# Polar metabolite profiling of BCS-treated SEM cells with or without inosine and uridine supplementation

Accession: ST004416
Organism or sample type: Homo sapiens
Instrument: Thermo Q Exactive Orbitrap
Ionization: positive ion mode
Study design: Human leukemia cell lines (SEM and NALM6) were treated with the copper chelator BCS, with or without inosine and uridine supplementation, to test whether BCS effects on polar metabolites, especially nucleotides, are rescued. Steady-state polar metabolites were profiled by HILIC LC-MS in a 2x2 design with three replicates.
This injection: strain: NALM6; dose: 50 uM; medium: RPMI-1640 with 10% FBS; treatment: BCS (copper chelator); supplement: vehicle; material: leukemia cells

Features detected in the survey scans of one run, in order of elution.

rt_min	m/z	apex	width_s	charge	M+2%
6.00	116.038	7.7e5	6	-	-
6.00	852.887	2.4e5	12	-	-
6.00	440.943	2.1e5	45	-	-
6.00	159.149	1.4e5	8	-	-
6.02	230.186	1.8e5	9	-	-
6.02	213.160	1.1e5	60	-	-
6.02	146.165	1.1e5	15	-	-
6.02	630.048	8.8e4	27	-	-
6.04	459.974	3.2e5	39	1	-
6.04	90.547	2.1e5	31	-	-
6.04	124.024	2.0e5	20	-	-
6.04	526.431	1.7e5	179	-	-
6.04	170.096	1.3e5	67	-	-
6.04	421.960	1.2e5	53	-	-
6.04	331.208	8.5e4	14	-	-
6.06	116.037	7.5e5	10	-	-
6.06	116.103	6.2e5	6	-	-
6.06	143.154	2.6e5	13	-	-
6.06	181.028	1.7e5	21	-	-
6.06	830.904	1.6e5	66	-	-
6.06	168.011	9.9e4	14	-	-
6.06	128.107	9.8e4	39	-	-
6.06	114.128	9.8e4	12	-	-
6.08	88.112	1.0e6	12	-	-
6.08	228.086	6.7e5	7	-	-
6.08	173.201	1.4e5	27	-	-
6.08	167.048	1.4e5	22	-	-
6.08	133.079	1.2e5	50	-	-
6.08	124.039	9.3e4	30	-	-
6.10	273.071	7.9e5	15	-	-
6.10	191.102	4.8e5	14	-	-
6.10	258.072	3.3e5	16	-	-
6.10	367.005	3.1e5	8	-	-
6.10	189.123	1.8e5	28	-	-
6.10	342.102	1.6e5	46	-	-
6.10	347.072	1.2e5	8	-	-
6.10	307.113	1.1e5	32	-	-
6.12	167.081	8.7e5	16	-	-
6.12	157.061	6.1e5	15	-	-
6.12	230.066	4.0e5	15	-	-
6.12	182.048	3.9e5	14	-	-
6.12	187.108	3.4e5	17	-	-
6.12	433.108	3.2e5	14	-	-
6.12	306.081	3.1e5	16	-	-
6.12	241.045	2.6e5	12	-	-
6.12	176.038	2.2e5	12	-	-
6.12	205.082	1.9e5	13	-	-
6.12	101.107	1.8e5	10	-	-
6.12	284.133	1.4e5	9	-	-
6.12	164.092	1.3e5	8	-	-
6.12	404.118	1.3e5	27	-	-
6.12	146.027	1.1e5	5	-	-
6.14	116.105	6.6e5	8	-	-
6.14	261.144	5.4e5	14	-	-
6.14	219.097	5.4e5	16	-	-
6.14	575.129	4.5e5	14	-	-
6.14	786.162	2.9e5	14	-	-
6.14	188.092	2.5e5	39	-	-
6.14	184.060	2.3e5	45	-	-
6.14	158.045	2.0e5	14	-	-
6.14	232.093	1.9e5	13	-	-
6.14	305.097	1.9e5	13	-	-
6.14	124.063	1.8e5	15	-	-
6.14	279.126	1.5e5	6	-	-
6.14	149.071	1.4e5	13	-	-
6.14	137.071	1.3e5	17	-	-
6.14	258.108	1.3e5	12	-	-
6.14	165.087	1.3e5	7	-	-
6.14	183.076	1.2e5	8	-	-
6.14	240.050	1.1e5	14	-	-
6.16	194.048	8.9e5	15	-	-
6.16	90.091	6.6e5	13	-	-
6.16	246.061	2.6e5	32	-	-
6.16	227.066	2.1e5	14	-	-
6.16	120.062	1.7e5	13	-	-
6.16	654.106	1.6e5	13	-	-
6.16	358.124	1.4e5	12	-	-
6.16	242.066	1.3e5	16	-	-
6.16	140.053	1.2e5	10	-	-
6.18	387.102	4.4e5	14	-	-
6.18	457.303	3.9e5	105	-	-
6.18	260.112	2.7e5	14	-	-
6.18	462.091	2.1e5	15	-	-
6.18	262.128	2.1e5	13	-	-
6.18	228.098	1.6e5	12	-	-
6.18	352.104	1.6e5	8	-	-
6.18	445.382	1.3e5	46	-	-
6.18	212.103	1.2e5	20	-	-
6.20	278.123	7.7e5	15	-	-
6.20	364.124	3.6e5	22	-	-
6.20	344.133	3.1e5	15	-	-
6.20	325.064	1.9e5	12	-	-
6.20	464.092	1.6e5	12	-	-
6.20	710.997	1.5e5	8	-	-
6.20	377.118	1.3e5	13	-	-
6.20	176.092	1.3e5	12	-	-
6.20	361.124	1.2e5	10	-	-
6.20	343.113	1.2e5	12	-	-
6.20	291.082	1.2e5	6	-	-
6.20	271.093	1.1e5	12	-	-
6.22	245.076	2.6e5	14	-	-
6.22	272.076	2.1e5	23	-	-
6.22	415.098	2.1e5	18	-	-
6.22	127.050	1.9e5	35	-	-
6.22	120.030	1.4e5	16	-	-
6.22	178.134	1.3e5	8	-	-
6.22	280.074	1.3e5	16	-	-
6.22	113.107	1.2e5	13	-	-
6.24	217.082	9.3e5	17	-	-
6.24	103.039	5.6e5	22	-	-
6.24	276.090	5.2e5	15	-	-
6.24	653.103	4.4e5	15	-	-
6.24	424.108	2.9e5	22	-	-
6.24	186.095	2.1e5	33	-	-
6.24	277.055	2.0e5	21	-	-
6.24	304.150	2.0e5	12	-	-
6.24	156.065	1.9e5	72	-	-
6.24	230.113	1.9e5	32	-	-
6.24	158.096	1.6e5	45	-	-
6.24	188.055	1.4e5	16	-	-
6.24	229.118	9.9e4	7	-	-
6.25	463.088	6.9e5	15	-	-
6.25	233.065	6.7e5	15	-	-
6.25	538.004	6.2e5	14	-	-
6.25	424.089	5.8e5	16	-	-
6.25	244.081	3.5e5	15	-	-
6.25	85.028	3.5e5	23	-	-
6.25	183.029	3.1e5	22	-	-
6.25	217.118	2.9e5	14	-	-
6.25	190.107	2.8e5	90	-	-
6.25	229.082	2.7e5	23	-	-
6.25	244.094	2.5e5	12	-	-
6.25	213.087	2.4e5	22	-	-
6.25	447.054	2.4e5	15	-	-
6.25	304.066	2.2e5	38	-	-
6.25	347.097	2.1e5	75	-	-
6.25	283.086	1.9e5	13	-	-
6.25	274.079	1.9e5	10	-	-
6.25	375.091	1.7e5	14	-	-
6.25	207.106	1.6e5	13	-	-
6.25	708.487	1.6e5	134	-	-
6.25	126.055	1.6e5	9	-	-
6.25	544.132	1.4e5	7	-	-
6.25	744.553	1.2e5	23	-	-
6.25	169.061	1.1e5	8	-	-
6.27	384.152	8.5e5	15	-	-
6.27	441.103	3.4e5	17	-	-
6.27	480.115	2.1e5	15	-	-
6.27	515.120	2.0e5	8	-	-
6.27	582.147	1.8e5	7	-	-
6.27	452.135	1.8e5	10	-	-
6.27	485.070	1.8e5	21	-	-
6.27	283.175	1.7e5	39	-	-
6.27	121.062	1.2e5	23	-	-
6.27	408.113	1.2e5	13	-	-
6.29	209.044	5.9e5	20	-	-
6.29	164.055	5.9e5	29	-	-
6.29	141.018	4.4e5	18	-	-
6.29	149.044	4.3e5	16	-	-
6.29	394.170	3.2e5	24	-	-
6.29	271.062	2.5e5	23	-	-
6.29	118.065	2.5e5	22	-	-
6.29	124.047	2.1e5	13	-	-
6.29	196.060	1.5e5	33	-	-
6.29	377.088	1.5e5	5	-	-
6.29	201.039	1.2e5	16	-	-
6.31	147.044	9.3e5	16	-	-
6.31	127.076	7.4e5	16	-	-
6.31	319.063	4.9e5	27	-	-
6.31	113.023	3.3e5	20	-	-
6.31	173.044	2.4e5	18	-	-
6.31	234.077	2.0e5	59	-	-
6.31	73.028	1.9e5	17	-	-
6.31	344.227	1.8e5	32	-	-
6.31	84.508	1.4e5	6	-	-
6.31	199.060	1.3e5	18	-	-
6.31	129.091	1.3e5	12	-	-
6.31	222.116	1.3e5	10	-	-
6.31	186.124	1.3e5	6	-	-
6.33	119.049	8.7e5	17	-	-
6.33	156.074	4.6e5	14	-	-
6.33	142.096	2.8e5	16	-	-
6.33	555.112	2.8e5	18	-	-
6.33	87.044	2.6e5	20	-	-
6.33	533.131	1.9e5	14	-	-
6.33	450.170	1.3e5	7	-	-
6.33	438.220	1.1e5	7	-	-
6.35	323.108	4.5e5	23	-	-
6.35	399.145	4.2e5	15	-	-
6.35	173.081	3.6e5	16	-	-
6.35	144.096	3.0e5	12	-	-
6.35	301.053	2.3e5	32	-	-
6.35	155.034	2.1e5	21	-	-
6.35	288.076	2.0e5	16	-	-
6.35	722.507	1.8e5	100	-	-
6.35	101.023	1.6e5	13	-	-
6.35	71.013	1.5e5	14	-	-
6.37	262.092	7.6e5	24	-	-
6.37	289.072	7.2e5	24	-	-
6.37	201.087	5.2e5	8	-	-
6.37	437.092	2.9e5	13	-	-
6.37	194.102	2.8e5	22	-	-
6.37	174.076	2.5e5	33	-	-
6.37	165.087	2.2e5	14	-	-
6.37	161.092	1.9e5	20	-	-
6.37	325.124	1.8e5	21	-	-
6.37	203.055	1.8e5	16	-	-
6.37	137.060	1.7e5	13	-	-
6.37	428.384	1.7e5	37	-	-
6.37	198.089	1.7e5	13	-	-
6.37	182.091	1.4e5	12	-	-
6.37	139.039	1.3e5	14	-	-
6.37	136.039	1.2e5	7	-	-
6.39	274.103	7.7e5	18	-	-
6.39	389.120	7.0e5	23	-	-
6.39	171.076	4.6e5	28	-	-
6.39	243.050	3.2e5	29	-	-
6.39	119.034	2.7e5	21	-	-
6.39	262.959	2.1e5	8	-	-
6.39	347.058	2.0e5	22	-	-
6.39	167.034	1.6e5	48	-	-
6.39	384.295	1.6e5	36	-	-
6.39	204.123	1.5e5	8	-	-
6.39	752.556	1.4e5	7	-	-
6.39	149.071	1.3e5	10	-	-
6.39	166.097	1.2e5	7	-	-
6.41	301.032	2.8e5	23	-	-
6.41	380.155	2.1e5	20	-	-
6.41	185.044	2.0e5	36	-	-
6.43	367.049	4.5e5	23	-	-
6.43	246.001	3.1e5	22	-	-
6.43	500.081	1.2e5	9	-	-
6.45	329.047	4.5e5	19	-	-
6.45	206.066	3.7e5	23	-	-
6.45	808.584	3.2e5	69	-	-
6.45	91.054	2.4e5	27	-	-
6.45	422.337	2.0e5	40	-	-
6.45	316.113	1.5e5	12	-	-
6.45	233.113	1.4e5	23	-	-
6.45	506.257	1.4e5	14	-	-
6.45	258.080	1.2e5	12	-	-
6.45	181.050	1.1e5	13	-	-
6.47	173.092	8.8e5	20	-	-
6.47	815.464	1.9e5	27	-	-
6.47	358.367	1.5e5	34	-	-
6.47	488.139	1.2e5	7	-	-
6.47	160.097	1.2e5	37	-	-
6.48	289.055	1.0e6	25	1	-
6.48	202.119	2.0e5	60	-	-
6.48	147.080	1.1e5	19	-	-
6.50	150.076	3.6e5	28	-	-
6.50	385.128	2.7e5	17	-	-
6.50	114.091	2.2e5	81	-	-
6.50	193.159	1.6e5	66	-	-
6.50	176.139	1.5e5	25	-	-
6.50	570.457	1.4e5	15	-	-
6.50	286.248	1.3e5	15	-	-
6.50	123.040	1.2e5	8	-	-
6.52	144.065	2.0e5	81	-	-
6.52	240.050	1.9e5	50	-	-
6.52	404.129	1.8e5	34	-	-
6.52	408.113	1.5e5	10	-	-
6.52	294.116	1.1e5	19	-	-
6.54	247.128	5.4e5	15	-	-
6.54	810.132	4.4e5	15	1	-
6.54	426.123	3.8e5	30	-	-
6.54	814.461	3.7e5	38	-	-
6.54	144.102	2.8e5	27	-	-
6.54	213.123	2.6e5	30	-	-
6.54	114.066	1.9e5	27	-	-
6.54	339.139	1.8e5	21	-	-
6.54	351.043	1.5e5	7	-	-
6.54	187.180	1.5e5	35	-	-
6.54	198.076	1.4e5	17	-	-
6.54	230.175	1.3e5	30	-	-
6.56	234.097	7.4e5	68	-	-
6.56	329.061	4.7e5	10	-	-
6.56	280.102	4.4e5	54	-	-
6.56	244.129	3.7e5	16	-	-
6.56	202.082	2.1e5	14	-	-
6.56	209.153	2.0e5	72	-	-
6.56	243.097	1.7e5	42	-	-
6.56	205.082	1.3e5	10	-	-
6.56	274.092	1.2e5	19	-	-
6.56	813.616	1.1e5	10	-	-
6.58	244.081	2.1e5	53	-	-
6.58	350.326	1.4e5	20	-	-
6.58	204.123	1.3e5	16	-	-
6.60	345.081	1.4e5	24	-	-
6.60	158.081	1.3e5	25	-	-
6.60	95.060	1.2e5	20	-	-
6.62	444.379	5.8e5	91	-	-
6.62	257.026	4.0e5	14	-	-
6.62	215.055	2.7e5	32	-	-
6.62	316.063	2.2e5	32	-	-
6.64	201.051	3.0e5	42	-	-
6.64	279.118	1.6e5	19	-	-
6.64	144.138	1.4e5	29	-	-
6.64	242.066	1.3e5	19	-	-
6.64	548.504	1.2e5	35	-	-
6.64	218.066	9.2e4	14	-	-
6.66	253.104	4.8e5	89	-	-
6.66	149.027	3.3e5	17	-	-
6.66	372.140	1.4e5	10	-	-
6.66	252.071	1.2e5	12	-	-
6.68	227.102	1.9e5	52	-	-
6.68	216.050	1.8e5	17	-	-
6.70	140.071	1.4e5	15	-	-
6.70	123.040	1.4e5	13	-	-
6.70	472.240	1.0e5	10	-	-
6.72	186.076	3.9e5	29	-	-
6.72	211.169	2.2e5	83	-	-
6.72	412.389	2.0e5	74	-	-
6.72	154.044	1.9e5	17	-	-
6.72	203.055	9.5e4	9	-	-
6.74	344.090	3.7e5	14	-	-
6.74	159.076	1.7e5	25	-	-
6.74	233.085	1.5e5	27	-	-
6.74	168.069	1.3e5	16	-	-
6.76	130.086	2.8e5	35	-	-
6.76	410.373	1.8e5	91	-	-
6.76	379.086	1.5e5	9	-	-
6.77	168.049	2.1e5	22	-	-
6.77	175.148	1.3e5	19	-	-
6.79	235.092	6.5e5	29	-	-
6.79	173.021	3.4e5	15	-	-
6.79	116.067	3.1e5	40	-	-
6.79	204.069	2.5e5	31	-	-
6.79	147.092	2.3e5	73	-	-
6.79	362.120	1.9e5	15	-	-
6.79	370.134	1.4e5	19	-	-
6.79	400.305	1.4e5	27	-	-
6.79	772.582	1.3e5	13	-	-
6.81	666.131	8.4e5	15	1	-
6.81	366.115	5.7e5	14	-	-
6.81	259.092	2.5e5	35	-	-
6.81	131.085	2.1e5	95	-	-
6.81	212.059	1.9e5	14	-	-
6.81	302.243	1.6e5	34	-	-
6.81	285.013	1.3e5	7	-	-
6.81	393.102	1.2e5	17	-	-
6.81	150.112	1.2e5	13	-	-
6.83	269.039	9.7e5	17	-	-
6.83	438.100	7.4e5	13	-	-
6.83	213.016	5.3e5	14	-	-
6.83	260.076	5.0e5	60	-	-
6.83	167.045	4.8e5	21	-	-
6.83	137.034	3.4e5	20	-	-
6.83	332.075	2.8e5	20	-	-
6.83	296.097	2.7e5	58	-	-
6.83	98.984	2.4e5	18	-	-
6.83	386.129	2.0e5	21	-	-
6.83	245.076	2.0e5	46	-	-
6.83	365.107	1.8e5	14	-	-
6.83	314.146	1.3e5	38	-	-
6.83	271.093	1.3e5	25	-	-
6.85	288.118	3.8e5	28	-	-
6.85	275.074	3.6e5	51	-	-
6.85	308.134	3.0e5	24	-	-
6.85	264.088	1.9e5	17	-	-
6.85	317.098	1.4e5	7	-	-
6.85	318.129	1.4e5	12	-	-
6.87	276.071	8.3e5	42	-	-
6.87	155.045	7.0e5	35	-	-
6.87	236.150	3.1e5	25	-	-
6.87	312.114	2.3e5	81	-	-
6.87	315.080	1.8e5	36	-	-
6.87	306.263	1.8e5	173	-	-
6.87	809.586	1.7e5	25	-	-
6.89	789.618	8.3e5	73	-	-
6.89	236.076	6.8e5	18	-	-
6.89	472.110	2.8e5	14	-	-
6.89	184.108	2.5e5	66	-	-
6.89	190.071	2.3e5	33	-	-
6.89	272.999	1.1e5	9	-	-
6.91	300.994	5.8e5	16	-	-
6.91	326.088	4.2e5	21	-	-
6.91	298.093	3.7e5	18	-	-
6.91	322.106	3.6e5	16	-	-
6.91	196.073	3.5e5	17	-	-
6.91	354.140	3.5e5	22	-	-
6.91	192.119	2.7e5	10	-	-
6.91	813.683	2.4e5	67	1	-
6.91	322.008	2.0e5	12	-	-
6.91	768.587	1.5e5	48	-	-
6.91	126.066	1.4e5	6	-	-
6.91	120.070	1.4e5	37	-	-
6.91	344.994	1.3e5	8	-	-
6.91	381.150	1.2e5	14	-	-
6.93	192.043	6.9e5	23	-	-
6.93	249.060	5.0e5	15	-	-
6.93	305.001	4.6e5	14	-	-
6.93	248.076	4.4e5	45	-	-
6.93	138.076	4.3e5	58	-	-
6.93	454.119	4.3e5	24	-	-
6.93	303.049	2.8e5	14	-	-
6.93	164.995	2.6e5	15	-	-
6.93	89.034	2.5e5	23	-	-
6.93	192.039	2.4e5	32	-	-
6.93	217.070	2.2e5	52	-	-
